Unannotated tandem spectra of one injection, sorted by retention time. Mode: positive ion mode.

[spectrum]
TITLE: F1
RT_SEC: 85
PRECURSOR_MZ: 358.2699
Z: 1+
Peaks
96.0810, 12.1%
113.1073, 3.4%
114.0914, 100.0%
131.1178, 3.7%
132.1018, 14.4%
209.1645, 14.7%
227.1751, 38.5%
228.1591, 76.3%
229.1621, 5.1%
245.1856, 36.7%
322.2484, 6.6%
340.2594, 16.3%
341.2421, 19.7%
358.2696, 23.9%

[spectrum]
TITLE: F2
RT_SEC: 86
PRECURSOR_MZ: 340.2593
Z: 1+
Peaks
69.0704, 12.2%
96.0811, 74.6%
97.0648, 3.9%
113.1075, 27.9%
114.0915, 95.4%
115.0948, 3.3%
208.1800, 3.7%
209.1647, 100.0%
210.1671, 6.6%
226.1913, 11.3%
227.1752, 48.7%
228.1581, 11.2%
322.2484, 31.9%
340.2575, 62.8%

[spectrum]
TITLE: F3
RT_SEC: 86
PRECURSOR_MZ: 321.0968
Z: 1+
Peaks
133.0285, 5.7%
135.0441, 8.7%
139.0389, 51.2%
140.0419, 2.1%
153.0545, 100.0%
154.0578, 4.7%
163.0387, 13.8%
177.0544, 2.2%
183.0648, 5.2%
195.0655, 3.6%
209.0809, 9.2%

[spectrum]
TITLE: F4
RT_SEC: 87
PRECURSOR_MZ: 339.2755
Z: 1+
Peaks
69.0703, 1.1%
96.0811, 8.8%
113.1073, 2.1%
114.0914, 26.6%
131.1179, 2.3%
208.1813, 0.6%
209.1648, 5.4%
226.1912, 2.5%
227.1752, 11.8%
322.2483, 1.7%
339.2751, 100.0%

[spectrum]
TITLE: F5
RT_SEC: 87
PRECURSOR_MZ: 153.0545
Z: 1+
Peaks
71.9297, 3.9%
95.0130, 4.1%
107.0493, 6.8%
110.0364, 31.9%
111.0446, 7.7%
111.9685, 3.9%
123.0084, 5.8%
125.0597, 89.6%
130.9664, 5.5%
135.0437, 4.7%
138.0310, 12.7%
139.0389, 14.8%
148.9768, 3.8%
153.0544, 100.0%

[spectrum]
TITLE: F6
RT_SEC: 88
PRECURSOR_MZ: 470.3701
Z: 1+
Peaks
96.0812, 19.0%
114.0915, 100.0%
131.1178, 17.7%
209.1647, 43.3%
226.1915, 19.2%
227.1750, 89.0%
228.1592, 11.7%
244.2016, 50.0%
322.2487, 36.9%
340.2589, 44.8%
357.2858, 52.4%
452.3592, 20.2%
453.3441, 27.5%
470.3699, 52.4%

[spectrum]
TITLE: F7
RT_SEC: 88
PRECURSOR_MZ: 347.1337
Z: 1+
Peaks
69.0340, 3.5%
135.0441, 12.4%
153.0545, 100.0%
154.0612, 2.5%
163.0388, 18.4%
165.0546, 91.9%
167.0698, 2.9%
170.0574, 3.9%
183.0651, 2.2%
185.0806, 24.9%
193.0493, 2.7%
195.0648, 3.4%
209.0812, 9.7%
254.9586, 4.1%

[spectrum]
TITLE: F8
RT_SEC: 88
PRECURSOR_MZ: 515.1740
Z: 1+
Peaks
169.0469, 4.3%
185.0421, 3.3%
187.0573, 1.5%
191.0311, 1.6%
206.0551, 3.2%
207.0626, 3.8%
289.0891, 1.2%
315.1046, 1.5%
331.1002, 11.6%
369.1146, 13.9%
370.1188, 1.4%
485.1267, 5.7%
500.1508, 1.3%
515.1733, 100.0%

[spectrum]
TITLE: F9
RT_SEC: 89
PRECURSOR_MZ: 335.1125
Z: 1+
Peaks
133.0284, 2.6%
135.0439, 10.7%
153.0545, 100.0%
154.0581, 6.2%
163.0388, 13.1%

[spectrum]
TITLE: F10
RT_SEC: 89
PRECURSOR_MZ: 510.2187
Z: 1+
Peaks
57.0340, 2.4%
69.0341, 8.1%
71.0497, 31.6%
83.0496, 7.1%
85.0288, 39.9%
129.0546, 12.6%
153.0545, 20.9%
154.0616, 3.7%
170.0571, 8.8%
185.0807, 100.0%
186.0838, 5.3%
197.0809, 6.0%
209.0808, 4.4%
277.1068, 5.2%

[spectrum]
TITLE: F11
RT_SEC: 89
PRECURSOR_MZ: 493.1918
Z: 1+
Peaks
57.0341, 6.4%
69.0340, 14.1%
71.0497, 84.7%
83.0496, 12.6%
85.0289, 100.0%
129.0546, 22.1%
153.0544, 20.3%
169.0493, 42.8%
170.0572, 20.0%
184.0729, 46.5%
185.0807, 55.8%
194.0564, 3.5%
197.0801, 11.8%
209.0811, 6.0%

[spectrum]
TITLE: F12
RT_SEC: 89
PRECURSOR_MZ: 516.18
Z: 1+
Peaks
169.0473, 14.2%
185.0415, 8.8%
191.0316, 7.6%
192.0386, 9.1%
206.0546, 11.3%
207.0624, 11.6%
243.0835, 6.2%
331.1006, 24.0%
332.1029, 6.0%
369.1161, 30.3%
370.1194, 7.7%
485.1259, 14.7%
486.1311, 7.0%
516.1768, 100.0%

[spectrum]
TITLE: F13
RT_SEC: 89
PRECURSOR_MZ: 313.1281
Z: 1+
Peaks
69.0341, 100.0%
95.0496, 6.0%
151.0391, 5.8%
167.0708, 7.5%
170.0572, 16.2%
178.0629, 5.3%
182.0573, 35.8%
194.0574, 9.3%
197.0808, 61.8%
209.0803, 7.5%
219.0657, 4.6%
220.0726, 11.5%
221.0808, 5.2%
277.1076, 7.7%

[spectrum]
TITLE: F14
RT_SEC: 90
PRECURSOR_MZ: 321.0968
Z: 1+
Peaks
133.0284, 4.3%
135.0440, 9.6%
139.0390, 53.3%
153.0546, 100.0%
154.0580, 3.8%
163.0389, 13.2%
177.0546, 2.8%
183.0649, 4.8%
195.0650, 3.4%
209.0810, 8.7%

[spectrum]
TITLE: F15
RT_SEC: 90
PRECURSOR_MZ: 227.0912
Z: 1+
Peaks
135.0439, 6.6%
137.0597, 7.1%
139.0753, 18.3%
152.0467, 9.7%
155.0699, 6.6%
163.0385, 7.3%
166.0624, 19.8%
167.0702, 100.0%
177.0544, 8.2%
178.0624, 60.6%
181.0859, 14.9%
183.0653, 6.5%
195.0652, 10.0%
209.0808, 23.2%

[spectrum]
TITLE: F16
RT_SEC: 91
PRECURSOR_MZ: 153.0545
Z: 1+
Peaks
79.0548, 4.3%
107.0494, 10.4%
109.0111, 4.1%
110.0365, 24.0%
111.0446, 7.3%
111.9687, 7.3%
123.0085, 5.6%
125.0598, 65.9%
130.9665, 4.0%
135.0440, 8.1%
138.0312, 11.4%
139.0388, 12.6%
148.9771, 6.1%
153.0546, 100.0%

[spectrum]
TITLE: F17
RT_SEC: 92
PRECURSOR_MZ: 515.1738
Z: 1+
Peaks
63.9656, 1.5%
64.0695, 17.0%
64.0732, 3.5%
151.0389, 2.3%
169.0473, 3.3%
191.0315, 2.6%
197.7886, 1.5%
206.0554, 2.8%
207.0629, 2.1%
315.1061, 2.9%
331.1013, 11.7%
369.1165, 10.5%
485.1238, 2.2%
515.1733, 100.0%

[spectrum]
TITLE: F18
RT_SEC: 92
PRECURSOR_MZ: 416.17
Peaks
70.0657, 100.0%
89.0601, 18.8%
133.0859, 9.6%
153.0544, 16.9%
163.0388, 3.9%
177.0545, 54.5%
195.0651, 5.5%
234.1126, 2.8%
359.1124, 5.9%

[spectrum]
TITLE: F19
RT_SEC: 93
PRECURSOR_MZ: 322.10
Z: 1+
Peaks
133.0283, 4.5%
135.0440, 8.7%
139.0388, 51.0%
140.0422, 6.0%
153.0545, 100.0%
154.0578, 15.0%
163.0388, 13.5%
164.0421, 2.3%
177.0544, 2.7%
183.0651, 4.2%
195.0650, 2.6%
209.0807, 8.6%

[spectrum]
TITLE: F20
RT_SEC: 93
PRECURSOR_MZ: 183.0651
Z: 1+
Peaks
67.0548, 2.5%
95.0495, 14.0%
105.0337, 12.4%
111.0442, 2.2%
123.0441, 30.2%
133.0283, 100.0%
134.0316, 4.2%
137.0596, 8.8%
151.0388, 15.7%
165.0545, 4.7%
183.0651, 5.2%

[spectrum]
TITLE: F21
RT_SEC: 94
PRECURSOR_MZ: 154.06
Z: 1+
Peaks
79.0547, 4.0%
95.0495, 2.5%
110.0364, 29.6%
111.0393, 2.5%
123.0442, 3.4%
138.0310, 100.0%
139.0341, 13.8%
154.0577, 67.6%

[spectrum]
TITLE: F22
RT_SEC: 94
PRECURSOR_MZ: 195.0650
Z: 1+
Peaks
107.0494, 20.8%
135.0440, 100.0%
136.0472, 4.8%
152.0467, 5.9%
163.0388, 99.2%
164.0419, 4.4%
167.0700, 21.7%
195.0651, 12.2%

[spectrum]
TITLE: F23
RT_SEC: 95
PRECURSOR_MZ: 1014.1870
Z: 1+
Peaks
330.9895, 25.6%
331.9974, 13.8%
346.9842, 9.9%
347.0215, 9.7%
349.0002, 25.7%
358.9841, 18.2%
359.9923, 100.0%
370.9843, 13.5%
371.9922, 21.2%
375.0157, 61.6%
387.0155, 16.8%
393.0270, 20.5%
403.0105, 12.0%
405.0265, 28.2%

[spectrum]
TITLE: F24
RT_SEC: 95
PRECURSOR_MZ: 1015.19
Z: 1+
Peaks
330.9896, 19.2%
331.9966, 13.1%
349.0002, 18.2%
358.9838, 11.3%
359.9922, 100.0%
360.9963, 14.8%
370.9849, 9.0%
371.9918, 16.4%
375.0159, 47.4%
376.0195, 9.3%
387.0156, 12.5%
393.0264, 14.3%
404.0168, 8.9%
405.0266, 23.7%

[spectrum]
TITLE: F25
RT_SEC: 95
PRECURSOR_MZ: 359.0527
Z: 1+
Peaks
114.0915, 30.2%
139.0386, 24.2%
153.0544, 9.9%
192.9579, 9.9%
210.9687, 94.8%
220.9520, 12.8%
228.9790, 30.2%
238.9635, 68.1%
239.9715, 32.3%
242.0093, 25.0%
253.9492, 20.5%
256.9746, 12.2%
257.9821, 25.9%
330.9901, 100.0%

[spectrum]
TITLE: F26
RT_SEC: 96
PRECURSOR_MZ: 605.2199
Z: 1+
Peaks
55.9452, 2.2%
106.8724, 2.1%
185.0422, 4.1%
193.9368, 2.3%
282.6880, 2.5%
411.1408, 17.2%
412.1432, 3.1%
427.1376, 27.8%
428.1400, 9.2%
442.1602, 20.0%
443.1677, 100.0%
444.1703, 11.5%
503.7194, 2.2%
605.2203, 75.8%

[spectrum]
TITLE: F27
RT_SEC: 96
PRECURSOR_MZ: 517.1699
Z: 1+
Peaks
119.0493, 5.6%
135.0438, 10.6%
137.0596, 49.0%
139.0390, 6.6%
147.0438, 26.8%
153.0544, 100.0%
154.0573, 5.8%
163.0387, 41.8%
179.0695, 7.2%
193.0491, 8.5%
195.0650, 8.9%
203.0702, 4.5%
209.0809, 4.3%
299.0904, 8.9%

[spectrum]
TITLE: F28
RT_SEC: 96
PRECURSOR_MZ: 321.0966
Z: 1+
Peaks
133.0285, 4.5%
135.0439, 8.7%
139.0388, 52.3%
153.0545, 100.0%
154.0576, 3.7%
163.0388, 13.5%
177.0544, 2.6%
183.0648, 4.4%
195.0649, 2.4%
209.0802, 9.6%
237.0763, 2.1%

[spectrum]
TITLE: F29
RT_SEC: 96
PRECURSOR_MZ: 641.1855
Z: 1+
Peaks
55.9393, 3.7%
55.9537, 3.7%
139.0388, 38.1%
140.0423, 5.4%
153.0544, 100.0%
154.0579, 8.0%
163.0387, 7.1%
183.0649, 4.7%
275.0539, 4.8%
389.9825, 4.1%
468.2356, 3.9%
540.6300, 4.3%
619.4011, 4.0%

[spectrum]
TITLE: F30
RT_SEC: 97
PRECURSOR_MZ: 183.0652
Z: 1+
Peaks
67.0549, 3.0%
68.9976, 2.1%
95.0495, 12.7%
105.0338, 12.7%
113.9638, 2.4%
123.0442, 30.0%
133.0284, 100.0%
134.0316, 4.2%
137.0596, 9.5%
139.0393, 2.2%
151.0389, 15.8%
165.0547, 5.3%
167.0338, 3.1%
183.0651, 5.9%

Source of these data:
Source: Euphorbiaceae
Acquired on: Q-Exactive Plus
Preparation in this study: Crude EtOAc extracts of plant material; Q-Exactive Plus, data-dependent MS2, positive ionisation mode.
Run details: setting: New Caledonia; extract: ethyl acetate; material: plant crude extract; method: Q-Exactive Plus, ddMS2, positive mode
Title: New Caledonian Euphorbiaceae part1
